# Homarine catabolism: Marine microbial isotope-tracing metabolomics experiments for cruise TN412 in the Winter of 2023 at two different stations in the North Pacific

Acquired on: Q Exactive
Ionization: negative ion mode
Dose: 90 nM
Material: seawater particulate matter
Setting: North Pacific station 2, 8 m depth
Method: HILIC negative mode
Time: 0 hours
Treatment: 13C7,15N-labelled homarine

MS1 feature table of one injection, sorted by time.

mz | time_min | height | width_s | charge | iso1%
134.960 | 14.80 | 4.5e4 | 23 | - | -
133.984 | 14.82 | 1.8e5 | 135 | - | -
210.078 | 14.82 | 6.1e4 | 13 | - | -
162.078 | 14.82 | 4.7e4 | 19 | - | -
149.054 | 14.82 | 4.6e4 | 10 | - | -
169.051 | 14.83 | 4.4e4 | 13 | - | -
75.993 | 14.85 | 3.6e5 | 215 | - | -
140.965 | 14.85 | 1.3e5 | 54 | - | -
191.975 | 14.85 | 1.2e5 | 13 | - | -
172.051 | 14.85 | 4.5e4 | 11 | - | -
193.073 | 14.89 | 6.0e4 | 12 | - | -
61.115 | 14.91 | 1.7e5 | 29 | - | -
76.987 | 14.93 | 4.8e5 | 3 | - | -
160.051 | 14.93 | 1.2e5 | 17 | - | -
164.046 | 14.93 | 8.0e4 | 10 | - | -
160.062 | 14.93 | 7.0e4 | 16 | - | -
65.997 | 14.94 | 4.4e5 | 7 | - | -
95.024 | 14.94 | 4.2e5 | 9 | - | -
150.066 | 14.94 | 4.2e5 | 21 | - | -
110.035 | 14.94 | 4.1e5 | 10 | - | -
107.024 | 14.94 | 3.7e5 | 9 | - | -
159.067 | 14.94 | 3.5e5 | 18 | - | -
108.019 | 14.94 | 3.2e5 | 5 | - | -
124.051 | 14.94 | 3.0e5 | 17 | - | -
121.040 | 14.94 | 2.4e5 | 16 | - | -
162.066 | 14.94 | 2.0e5 | 17 | - | -
138.066 | 14.94 | 2.0e5 | 11 | - | -
67.029 | 14.94 | 1.8e5 | 16 | - | -
189.078 | 14.94 | 1.7e5 | 16 | - | -
171.067 | 14.96 | 3.6e5 | 17 | - | -
144.056 | 14.96 | 1.7e5 | 18 | - | -
118.040 | 14.99 | 5.2e5 | 18 | - | -
81.952 | 15.00 | 4.4e5 | 18 | - | -
226.882 | 15.00 | 3.5e5 | 16 | - | -
95.951 | 15.00 | 3.5e5 | 24 | - | -
123.055 | 15.02 | 5.2e5 | 8 | - | -
152.001 | 15.02 | 5.1e5 | 8 | - | -
191.013 | 15.02 | 4.9e5 | 10 | - | -
133.051 | 15.02 | 3.9e5 | 21 | - | -
157.051 | 15.02 | 3.9e5 | 19 | - | -
218.893 | 15.03 | 5.3e5 | 26 | - | -
137.940 | 15.03 | 4.9e5 | 36 | - | -
213.073 | 15.03 | 4.4e5 | 16 | - | -
100.959 | 15.05 | 4.3e5 | 18 | - | -
97.029 | 15.05 | 3.3e5 | 13 | - | -
292.895 | 15.06 | 5.4e5 | 16 | - | -
138.937 | 15.06 | 4.4e5 | 9 | - | -
332.838 | 15.06 | 4.3e5 | 14 | - | -
61.001 | 15.06 | 3.8e5 | 9 | - | -
198.919 | 15.06 | 3.8e5 | 9 | - | -
174.937 | 15.08 | 5.0e5 | 24 | - | -
96.983 | 15.08 | 4.0e5 | 13 | - | -
96.888 | 15.08 | 3.0e5 | 20 | - | -
123.936 | 15.11 | 2.8e5 | 11 | - | -
214.080 | 15.12 | 2.7e5 | 5 | - | -
97.047 | 15.15 | 3.0e5 | 7 | - | -
110.035 | 15.27 | 5.0e5 | 8 | - | -
87.044 | 15.27 | 4.0e5 | 6 | - | -
119.060 | 15.27 | 2.1e5 | 11 | - | -
61.115 | 15.29 | 3.1e5 | 12 | - | -
157.123 | 15.29 | 2.0e5 | 8 | - | -
434.814 | 15.29 | 1.7e5 | 12 | - | -
184.062 | 15.29 | 1.7e5 | 9 | - | -
147.067 | 15.31 | 5.2e5 | 8 | - | -
138.066 | 15.31 | 3.7e5 | 7 | - | -
144.056 | 15.31 | 3.7e5 | 5 | - | -
116.024 | 15.31 | 3.1e5 | 9 | - | -
187.062 | 15.31 | 2.7e5 | 7 | - | -
174.067 | 15.31 | 1.7e5 | 10 | - | -
121.040 | 15.32 | 4.3e5 | 8 | - | -
249.977 | 15.32 | 2.4e5 | 26 | - | -
94.029 | 15.32 | 1.9e5 | 8 | - | -
101.060 | 15.34 | 1.7e5 | 45 | - | -
76.969 | 15.34 | 1.7e5 | 14 | - | -
138.937 | 15.35 | 3.9e5 | 19 | - | -
166.054 | 15.38 | 1.9e5 | 204 | - | -
112.985 | 15.41 | 1.1e5 | 11 | - | -
61.017 | 15.44 | 4.2e5 | 4 | - | -
434.801 | 15.44 | 1.3e5 | 7 | - | -
115.039 | 15.44 | 7.9e4 | 11 | - | -
88.987 | 15.46 | 5.4e5 | 19 | - | -
336.834 | 15.46 | 9.5e4 | 14 | - | -
272.855 | 15.46 | 6.5e4 | 9 | - | -
154.965 | 15.49 | 6.4e4 | 7 | - | -
123.931 | 15.49 | 4.7e4 | 60 | - | -
128.967 | 15.51 | 1.1e5 | 16 | - | -
176.932 | 15.51 | 8.6e4 | 25 | - | -
256.877 | 15.52 | 8.5e4 | 11 | - | -
164.057 | 15.52 | 6.1e4 | 20 | - | -
249.970 | 15.54 | 6.5e4 | 17 | - | -
187.073 | 15.56 | 4.7e4 | 7 | - | -
244.084 | 15.56 | 4.7e4 | 17 | - | -
61.017 | 15.57 | 3.3e5 | 7 | - | -
121.040 | 15.59 | 4.3e5 | 13 | 1 | 11
140.046 | 15.59 | 2.2e5 | 8 | - | -
139.050 | 15.59 | 1.8e5 | 8 | - | -
156.056 | 15.59 | 1.5e5 | 12 | - | -
107.037 | 15.59 | 1.3e5 | 16 | - | -
147.030 | 15.59 | 1.2e5 | 25 | - | -
117.020 | 15.59 | 1.2e5 | 14 | - | -
